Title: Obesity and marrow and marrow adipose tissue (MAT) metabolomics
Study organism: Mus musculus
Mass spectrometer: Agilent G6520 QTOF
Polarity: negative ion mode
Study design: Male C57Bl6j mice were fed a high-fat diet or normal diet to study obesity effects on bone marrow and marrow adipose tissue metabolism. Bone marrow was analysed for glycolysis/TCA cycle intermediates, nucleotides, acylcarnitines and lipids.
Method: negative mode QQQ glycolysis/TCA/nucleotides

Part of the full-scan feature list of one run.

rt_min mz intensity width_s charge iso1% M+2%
7.12 790.433 1.3e4 127 - - -
7.12 650.528 1.0e4 114 - - -
7.12 566.584 7.9e3 110 - - -
7.14 794.426 4.5e4 126 - - -
7.14 558.596 2.8e4 115 - - -
7.14 152.884 2.6e4 135 - - -
7.14 798.420 2.2e4 123 - - -
7.14 208.845 1.1e4 131 - - -
7.14 647.533 1.1e4 125 - - -
7.14 440.681 1.1e4 112 - - -
7.14 1144.183 1.1e4 117 - - -
7.14 914.339 9.9e3 123 - - -
7.14 388.713 8.2e3 117 - - -
7.14 943.321 6.8e3 122 - - -
7.16 92.928 4.6e4 157 - - -
7.16 562.590 3.5e4 112 - - -
7.16 444.675 2.9e4 118 - - -
7.16 500.637 2.9e4 120 - - -
7.16 504.631 2.8e4 118 - - -
7.16 326.760 2.8e4 117 - - -
7.16 328.757 2.3e4 117 - - -
7.16 564.587 2.0e4 111 - - -
7.16 680.505 1.8e4 124 1 26 -
7.16 386.716 1.5e4 122 - - -
7.16 1088.218 1.2e4 120 1 53 -
7.16 883.364 1.1e4 126 - - -
7.16 941.323 9.7e3 120 - - -
7.16 382.722 6.8e3 117 - - -
7.16 212.840 6.8e3 129 - - -
7.17 268.802 9.4e4 124 - - -
7.17 266.804 5.8e4 125 - - -
7.17 1029.260 8.2e3 124 - - -
7.17 1001.279 7.2e3 125 - - -
7.19 912.342 1.4e4 130 - - -
7.19 850.391 9.3e3 133 - - -
7.21 1148.174 8.6e3 115 - - -
7.21 826.403 8.2e3 126 - - -
7.22 822.411 9.8e3 125 - - -
7.22 974.294 8.2e3 127 - - -
7.24 998.286 8.0e3 131 - - -
7.25 154.881 8.5e3 130 - - -
7.27 793.431 1.0e4 135 - - -
7.29 677.510 1.3e4 118 - - -
7.40 330.754 1.0e4 109 - - -
7.50 293.035 7.2e3 3 - - -
7.52 374.914 8.4e3 5 - - -
7.52 376.911 8.1e3 5 - - -
7.54 146.983 1.5e5 8 1 4 34
7.54 221.011 5.8e4 5 1 11 -
7.54 258.997 3.1e4 6 1 8 32
7.54 371.011 3.1e4 5 - - -
7.54 483.025 1.6e4 5 - - -
7.54 316.955 1.5e4 5 - - -
7.54 428.970 1.4e4 4 - - -
7.54 318.953 9.4e3 6 - - -
7.54 338.938 9.1e3 5 - - -
7.54 430.967 8.1e3 6 - - -
7.54 540.983 8.1e3 4 - - -
7.55 187.042 2.4e5 5 1 7 5
7.55 313.052 7.1e4 5 1 11 -
7.55 186.045 5.8e4 5 - - -
7.55 425.066 3.1e4 4 - - -
7.55 280.979 2.1e4 6 - - -
7.55 392.993 1.7e4 6 - - -
7.55 505.007 1.3e4 3 - - -
7.55 537.079 1.1e4 4 - - -
7.55 373.008 1.0e4 5 - - -
7.55 476.978 1.0e4 5 - - -
7.55 450.952 9.2e3 4 - - -
7.55 559.060 8.6e3 4 - - -
7.55 595.038 8.0e3 4 - - -
7.55 588.993 7.8e3 4 - - -
7.55 282.977 7.4e3 6 - - -
7.55 119.035 7.2e3 9 - - -
7.55 617.018 7.1e3 4 - - -
7.57 201.038 5.6e5 7 1 7 2
7.57 223.020 3.2e4 6 1 9 -
7.57 335.034 2.8e4 6 1 12 -
7.57 447.048 1.5e4 5 - - -
7.57 419.017 1.0e4 5 - - -
7.57 395.053 9.9e3 4 - - -
7.57 283.041 9.3e3 5 - - -
7.57 364.964 8.3e3 4 - - -
7.57 168.965 7.9e3 8 - - -
7.57 245.003 6.9e3 6 - - -
7.59 89.024 2.9e4 9 - - -
7.59 193.009 2.0e4 7 - - -
7.59 215.053 1.2e4 6 - - -
7.59 111.006 1.2e4 7 - - -
7.59 417.037 9.9e3 6 - - -
7.59 103.040 9.8e3 7 - - -
7.59 108.991 7.9e3 8 - - -
7.59 365.043 7.0e3 4 - - -
7.60 171.027 7.3e4 7 1 6 -
7.60 240.049 3.5e4 6 1 11 -
7.60 275.013 1.8e4 7 - - -
7.60 266.076 1.2e4 7 - - -
7.60 440.998 1.1e4 7 - - -
7.60 357.015 1.0e4 8 - - -
7.60 358.996 8.8e3 7 - - -
7.60 523.000 7.5e3 8 - - -
7.60 253.030 7.2e3 7 - - -
7.60 439.019 6.8e3 6 - - -
7.62 666.361 9.0e3 13 1 42 -
7.64 128.035 1.0e5 10 - - -
7.64 154.062 5.0e4 10 1 8 -
7.64 185.994 1.1e4 10 - - -
7.64 150.017 1.0e4 9 - - -
7.65 210.038 1.3e4 10 - - -
7.70 320.972 9.6e3 106 - - -
7.77 550.948 9.3e3 102 - - -
7.79 704.902 8.6e3 87 - - -
7.80 402.975 7.7e3 104 - - -
7.80 696.969 6.7e3 30 - - -
7.82 116.972 4.7e4 106 - - -
7.82 469.028 1.8e4 86 1 15 -
7.85 492.991 2.8e4 103 - - -
7.85 680.934 1.1e4 73 - - -
7.85 508.940 9.8e3 106 - - -
7.85 656.968 9.6e3 13 - - -
7.85 590.940 7.1e3 102 - - -
7.87 345.016 3.3e4 105 1 11 -
7.87 305.023 2.9e4 106 1 11 -
7.87 118.970 1.6e4 107 - - -
7.87 263.013 1.4e4 112 - - -
7.87 509.020 1.3e4 97 1 19 -
7.87 468.946 1.1e4 104 - - -
7.87 656.992 9.5e3 82 1 21 -
7.87 786.899 7.6e3 23 - - -
7.87 656.903 7.6e3 101 - - -
7.87 762.915 6.8e3 26 - - -
7.89 141.017 2.5e5 123 1 5 -
7.89 387.026 2.9e4 101 - - -
7.89 427.019 2.2e4 100 1 13 -
7.89 574.993 2.1e4 93 1 16 -
7.89 598.950 1.6e4 77 - - -
7.89 551.029 1.0e4 78 1 17 -
7.89 638.940 8.6e3 98 - - -
7.89 362.982 8.5e3 104 - - -
7.90 59.014 4.2e4 159 - - -
7.90 410.988 4.0e4 106 - - -
7.90 614.982 1.5e4 90 - - -
7.90 386.944 1.3e4 109 - - -
8.05 622.910 1.0e4 83 - - -
8.07 191.056 8.6e3 13 - - -
8.08 532.983 2.3e4 102 - - -
8.10 450.980 2.4e4 110 1 12 -
8.12 328.985 3.9e4 147 - - -
8.12 646.873 6.7e3 83 - - -
8.17 368.977 2.3e4 163 - - -
8.17 434.949 1.7e4 173 - - -
8.17 556.944 1.1e4 110 - - -
8.17 474.941 1.1e4 179 - - -
8.23 540.912 8.4e3 153 - - -
8.25 516.952 1.7e4 123 - - -
8.65 574.909 8.7e3 105 - - -
8.73 344.933 8.3e3 198 - - -
8.76 246.981 3.6e4 219 - - -
8.78 426.937 9.1e3 128 - - -
8.81 181.010 1.5e4 236 - - -
8.93 598.944 1.1e4 6 - - -
9.08 304.940 1.2e4 202 - - -
9.10 92.928 9.2e3 248 - - -
9.21 492.907 8.1e3 150 - - -
9.28 135.030 3.3e4 10 1 4 -
9.28 222.937 8.5e3 254 - - -
9.34 191.056 2.0e4 7 - - -
9.41 286.974 2.2e4 213 - - -
9.46 195.052 8.9e3 47 - - -
9.46 410.904 7.5e3 215 - - -
9.48 352.946 1.8e4 189 - - -
9.51 179.056 8.7e3 17 - - -
9.51 1152.576 7.6e3 73 - - -
9.53 824.727 1.5e4 70 - - -
9.53 864.712 6.8e3 73 - - -
9.54 557.459 3.1e4 24 1 43 -
9.54 204.971 1.8e4 146 - - -
9.54 458.908 1.0e4 111 - - -
9.56 930.692 1.1e4 69 - - -
9.61 1046.612 8.4e3 74 - - -
9.61 816.715 8.1e3 74 - - -
9.64 718.762 1.0e4 72 - - -
9.64 758.750 7.5e3 72 - - -
9.64 1048.607 7.1e3 73 - - -
9.64 776.725 6.8e3 72 - - -
9.68 540.829 6.7e3 110 - - -
9.71 392.938 1.3e4 106 - - -
9.73 482.872 8.0e3 88 - - -
9.78 498.900 6.8e3 98 - - -
9.79 262.930 9.0e3 223 - - -
9.92 151.026 1.4e4 26 1 10 -
9.92 310.935 1.4e4 128 - - -
10.01 559.474 1.1e4 37 - - -
10.06 577.483 8.1e3 49 1 39 -
10.11 434.865 7.9e3 128 - - -
10.12 575.469 1.6e4 30 1 41 -
10.14 573.454 1.4e4 36 1 41 -
10.14 710.753 8.5e3 73 - - -
10.14 604.804 7.6e3 53 - - -
10.16 352.863 1.1e4 140 - - -
10.16 334.897 1.1e4 128 - - -
10.16 368.895 8.0e3 133 - - -
10.17 392.856 9.2e3 137 - - -
10.19 440.862 7.9e3 99 - - -
10.21 188.939 2.3e4 153 - - -
10.21 270.943 1.8e4 138 - - -
10.21 612.798 1.4e4 73 - - -
10.21 376.907 1.1e4 119 - - -
10.21 506.834 1.0e4 75 - - -
10.21 458.828 9.4e3 131 - - -
10.21 328.902 9.1e3 167 - - -
10.21 546.826 8.5e3 73 - - -
10.22 595.495 3.3e4 33 1 39 13
10.22 294.904 1.2e4 134 - - -
10.22 564.793 8.0e3 118 - - -
10.22 498.821 7.4e3 128 - - -
10.24 228.932 1.4e4 145 - - -
10.24 400.869 1.3e4 100 - - -
10.24 286.891 1.1e4 146 - - -
10.26 416.900 8.6e3 105 - - -
10.29 378.243 1.1e4 13 1 21 -
10.44 246.898 1.3e4 184 - - -
10.55 593.480 2.8e4 58 1 41 -
10.95 271.002 1.1e4 39 1 10 -
10.95 473.364 7.3e3 29 1 33 -
10.97 167.021 2.8e5 39 1 7 -
10.97 335.049 2.0e4 17 1 14 -
10.97 189.002 1.6e4 38 - - -
10.97 495.405 7.0e3 19 - - -
10.99 124.015 1.1e4 38 - - -
10.99 239.081 6.9e3 19 - - -
10.99 357.032 6.7e3 16 - - -
11.04 238.077 2.2e4 20 2 28 -
11.13 591.464 1.3e4 27 1 39 -
11.17 493.389 1.0e4 26 1 35 -
11.27 491.375 8.4e3 29 1 39 -
11.28 445.333 4.1e4 23 1 33 -
11.30 573.453 9.8e3 13 1 39 -
11.42 280.622 7.7e3 13 2 34 -
11.43 189.041 9.6e3 34 1 9 -
11.48 539.431 8.7e3 38 - - -
11.50 537.417 2.2e4 23 1 38 -
11.50 447.348 1.9e4 31 1 30 -
11.52 449.363 1.4e4 28 1 32 -
11.52 131.082 1.3e4 35 - - -
11.52 465.359 9.7e3 38 1 32 -
11.72 467.375 3.1e4 15 1 32 -
11.72 132.030 1.1e4 14 - - -
11.72 463.345 7.8e3 31 1 33 -
11.73 225.066 2.3e4 12 2 21 -
11.75 224.062 8.7e4 11 2 22 -
11.88 425.364 1.2e4 14 1 30 8
11.93 250.031 1.0e4 22 - - -
11.93 204.005 8.3e3 22 - - -
11.95 146.046 7.1e4 21 1 7 2
11.95 168.028 2.7e4 23 1 8 -
11.95 225.987 1.2e4 21 1 9 35
11.96 128.035 1.0e4 26 - - -
12.08 246.075 1.5e4 10 2 26 -
12.08 203.057 1.2e4 41 - - -
12.10 145.098 2.2e4 44 - - -
12.59 254.624 1.7e4 13 2 31 -
12.83 255.631 1.7e4 13 - - -
12.98 204.913 1.4e4 120 - - -
13.07 433.238 1.5e4 10 1 25 -
13.14 365.270 8.2e3 11 1 24 13
13.54 263.628 9.5e3 13 2 35 -
13.90 311.224 1.0e4 14 1 22 -
14.05 294.822 9.5e3 114 - - -
14.05 278.847 6.7e3 159 - - -
14.10 220.887 2.4e4 130 - - -
14.10 108.902 8.8e3 154 - - -
14.12 110.899 7.2e3 158 - - -
14.22 236.862 1.9e4 107 - - -
14.37 156.990 1.3e4 124 - - -
15.03 248.973 9.1e4 149 - - -
15.68 267.124 2.1e4 17 - - -
16.08 507.225 8.9e3 16 1 31 9
16.36 253.024 1.3e4 7 1 13 -
16.36 237.050 6.9e3 7 - - -
16.37 215.067 5.4e4 7 1 10 -
16.39 239.092 6.2e4 7 1 15 -
16.41 188.057 7.1e3 5 - - -
16.44 391.003 9.9e3 24 1 24 33
16.44 336.037 9.1e3 27 - - -
16.46 315.051 6.6e4 37 1 13 -
16.46 408.971 8.8e3 22 1 22 42
16.46 247.040 8.3e3 9 - - -
16.46 424.946 7.4e3 72 1 23 -
16.46 337.033 7.2e3 29 - - -
16.47 725.010 8.0e3 20 1 52 -
16.49 627.114 4.3e4 22 1 51 42
16.49 335.035 3.4e4 28 - - -
16.49 687.053 1.2e4 23 1 46 -
16.51 665.072 4.9e4 28 1 43 38
16.51 156.023 1.7e4 34 2 26 -
16.51 649.096 1.4e4 21 1 49 -
16.51 740.986 1.1e4 35 1 42 43
16.52 313.054 3.5e5 34 1 24 -
16.52 351.012 1.0e5 69 1 20 17
16.52 406.978 1.3e4 48 - - -
16.52 704.030 1.2e4 31 - - -
16.52 705.028 9.6e3 27 1 38 -
16.54 255.088 9.3e3 10 - - -
16.57 703.029 2.6e4 37 - - -
16.64 721.005 7.9e3 53 1 48 35
16.66 957.153 9.1e3 30 - - -
16.67 448.989 7.1e3 69 - - -
16.69 643.092 1.1e5 42 1 36 24
16.69 464.961 7.0e3 65 - - -
16.72 995.108 1.2e4 41 - - -
16.74 683.048 1.5e4 48 - - -
16.77 719.005 2.9e4 62 1 33 -
16.77 756.962 8.7e3 64 - - -
16.77 996.110 6.7e3 40 1 85 35
16.84 681.050 7.0e4 61 - - -
16.84 1033.064 1.2e4 46 - - -
16.89 682.051 2.3e4 62 - - -
16.90 367.990 1.2e4 59 - - -
16.90 486.061 9.1e3 41 2 51 -
16.92 651.086 8.1e3 55 2 53 -
16.94 1011.086 2.2e4 48 1 48 28
16.94 973.130 1.9e4 41 1 48 32
17.00 734.980 1.8e4 53 1 27 -
17.02 291.084 8.1e5 57 1 12 2
17.02 1049.040 1.6e4 48 1 45 -
17.04 366.987 1.0e5 60 - - -
17.07 513.028 1.9e4 38 - - -
17.09 697.024 8.0e4 47 1 24 -
17.10 164.011 6.9e4 51 2 13 -
17.10 663.064 1.3e4 44 1 27 -
17.10 284.033 1.1e4 52 - - -
17.10 662.072 8.3e3 47 - - -
17.14 333.025 1.7e4 51 - - -
17.14 1086.994 7.3e3 49 1 48 -
17.17 1027.061 2.2e4 36 1 37 -
17.20 990.111 1.5e4 34 1 38 14
17.20 505.041 1.5e4 41 2 39 -
17.20 678.048 1.1e4 33 2 48 -
17.20 699.025 1.0e4 48 - - -
17.20 513.529 6.7e3 39 2 62 -
17.22 659.070 2.9e5 38 1 23 -
17.22 494.050 2.4e4 35 2 40 -
17.22 1065.015 1.0e4 39 - - -
17.24 329.031 7.7e5 51 1 12 3
17.24 524.019 9.7e3 42 2 40 -
17.25 670.061 1.4e4 35 2 48 -
17.27 989.108 4.2e4 33 - - -
17.27 661.072 2.1e4 38 - - -
17.27 659.571 1.3e4 21 1 17 12
17.49 313.053 2.3e5 8 1 24 21
17.49 665.071 2.2e4 7 1 41 36
17.50 344.006 2.5e4 7 1 12 -
17.50 335.035 2.3e4 8 1 25 -
17.50 627.114 1.8e4 6 1 50 41
17.50 677.042 6.7e3 6 - - -
17.53 175.028 1.8e4 5 1 9 -
17.55 347.003 9.8e4 7 1 13 40
17.55 133.014 6.5e4 7 1 5 -
17.55 117.019 3.9e4 7 1 5 19
17.55 137.027 2.7e4 7 - - -
17.55 353.000 1.9e4 8 1 13 51
17.55 115.003 1.7e4 7 1 6 -
17.55 384.959 1.6e4 8 1 17 53
17.55 368.986 1.3e4 9 1 15 40
17.58 147.029 1.1e5 7 1 6 -
17.62 129.019 7.7e3 7 - - -
17.77 137.024 1.1e4 7 1 9 -
17.77 216.980 7.3e3 7 1 13 -
17.83 248.973 5.8e4 57 - - -
17.85 175.037 6.9e3 31 1 12 -
17.87 291.083 9.7e4 12 1 12 2
17.88 134.915 1.2e4 19 - - -
17.92 265.043 7.7e3 9 - - -
17.92 174.938 6.7e3 9 - - -
17.93 389.051 4.9e4 7 1 13 -
17.93 252.915 1.7e4 8 - - -
17.93 96.961 7.3e3 11 - - -
17.95 216.911 1.6e4 14 1 2 13
17.97 118.942 1.1e4 18 - - -
18.02 270.939 9.4e3 6 1 14 -
18.03 288.950 1.3e4 5 1 15 -
18.03 259.022 8.1e3 9 1 11 -
18.03 261.073 8.0e3 8 1 14 -
18.10 254.982 1.4e4 8 1 8 7
18.15 172.957 7.5e3 85 - - -
18.15 172.830 7.4e3 16 1 9 43
18.16 170.833 8.7e3 16 - - -
18.31 346.057 2.8e4 9 1 15 3
18.31 361.075 2.1e4 9 - - -
18.43 255.233 3.6e4 168 - - -
18.45 112.937 2.4e4 8 - - -
19.11 232.904 9.5e3 15 - - -
19.11 176.936 6.9e3 17 - - -
19.14 216.929 1.1e4 22 - - -
19.19 283.265 2.2e4 111 - - -
19.26 256.237 7.2e3 167 - - -
19.29 281.249 1.4e4 118 - - -
19.38 347.040 2.0e4 9 1 16 -
19.42 411.043 1.1e4 26 1 15 4
